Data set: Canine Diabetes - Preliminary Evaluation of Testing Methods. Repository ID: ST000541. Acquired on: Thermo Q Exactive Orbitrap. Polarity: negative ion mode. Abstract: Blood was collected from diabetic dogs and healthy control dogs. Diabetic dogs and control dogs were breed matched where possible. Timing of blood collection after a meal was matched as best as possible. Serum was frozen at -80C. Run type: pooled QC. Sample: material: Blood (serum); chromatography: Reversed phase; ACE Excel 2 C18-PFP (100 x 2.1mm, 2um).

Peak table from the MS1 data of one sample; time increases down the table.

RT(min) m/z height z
0.63 392.9723 2.0e5 1
0.63 140.0008 1.7e5 -
0.63 123.9020 1.6e5 -
0.63 414.9549 1.3e5 -
0.63 206.9839 1.2e5 -
0.63 346.9698 1.1e5 -
0.63 265.1203 9.3e4 -
0.63 332.9829 9.2e4 -
0.63 330.9967 9.1e4 -
0.63 122.9913 9.0e4 -
0.63 256.9820 8.2e4 -
0.63 168.9966 7.2e4 -
0.63 301.9761 6.7e4 -
0.63 182.9211 6.6e4 -
0.63 326.9731 6.1e4 -
0.63 362.9441 5.7e4 -
0.63 314.9963 5.7e4 -
0.63 257.9860 4.9e4 -
0.63 119.0147 4.9e4 -
0.63 175.0047 4.8e4 -
0.63 450.9981 4.7e4 -
0.63 317.1340 4.6e4 -
0.63 218.9945 4.5e4 -
0.63 435.0247 4.3e4 -
0.63 379.0001 4.1e4 -
0.63 183.0962 4.1e4 -
0.63 190.0090 3.9e4 -
0.63 391.9715 3.9e4 -
0.63 370.9641 3.7e4 -
0.63 348.9559 3.3e4 -
0.63 327.0019 3.2e4 -
0.63 313.0084 3.2e4 -
0.63 170.0282 3.1e4 -
0.63 330.9708 3.0e4 -
0.63 154.9914 3.0e4 -
0.63 518.9860 2.9e4 -
0.64 317.0086 1.9e5 -
0.64 310.9992 1.8e5 -
0.64 213.9966 1.7e5 -
0.64 369.0216 1.4e5 -
0.64 334.9979 1.3e5 -
0.64 387.0098 1.1e5 -
0.64 258.9983 8.2e4 -
0.64 397.9799 7.7e4 -
0.64 360.9985 7.6e4 -
0.64 138.9967 7.1e4 -
0.64 192.0145 6.6e4 -
0.64 368.0213 6.5e4 -
0.64 264.9953 6.4e4 -
0.64 184.0073 6.2e4 -
0.64 171.0285 5.3e4 -
0.64 154.9702 4.8e4 -
0.64 350.9724 4.1e4 -
0.64 274.9723 4.1e4 -
0.64 222.9574 3.9e4 -
0.64 503.0112 3.9e4 -
0.64 192.0313 3.6e4 -
0.64 378.0008 3.6e4 -
0.64 432.9806 3.6e4 -
0.64 265.0093 3.3e4 -
0.64 354.9906 9.9e4 -
0.64 454.9991 7.3e4 -
0.64 316.0077 7.0e4 -
0.64 434.9950 4.4e4 -
0.64 541.0401 4.1e4 -
0.64 293.0110 3.7e4 -
0.64 487.0081 3.5e4 -
0.64 516.9664 3.4e4 -
0.64 242.0240 3.4e4 -
0.64 466.9713 3.3e4 -
0.64 175.0399 1.4e5 -
0.64 318.0243 1.2e5 -
0.64 491.0408 1.2e5 -
0.64 113.9890 1.1e5 -
0.64 494.9840 8.2e4 -
0.64 404.0024 7.8e4 -
0.64 231.9858 7.8e4 -
0.64 490.0373 7.5e4 -
0.64 384.9957 6.8e4 -
0.64 281.9835 6.3e4 -
0.64 298.9586 5.7e4 -
0.64 420.0349 4.9e4 -
0.64 309.9992 4.8e4 -
0.64 417.0064 4.5e4 -
0.64 376.9736 3.6e4 -
0.64 662.0530 3.4e4 -
0.64 472.0489 3.3e4 -
0.64 493.9826 3.2e4 -
0.64 575.0038 3.0e4 -
0.64 452.9834 3.0e4 -
0.64 766.0815 2.9e4 -
0.65 114.9363 1.1e5 -
0.65 248.9602 8.0e4 -
0.65 474.0638 7.6e4 -
0.65 116.9344 5.9e4 -
0.65 415.0398 5.3e4 -
0.65 386.0109 5.2e4 -
0.65 114.9898 4.6e4 -
0.65 451.0807 4.4e4 -
0.65 368.9614 4.3e4 -
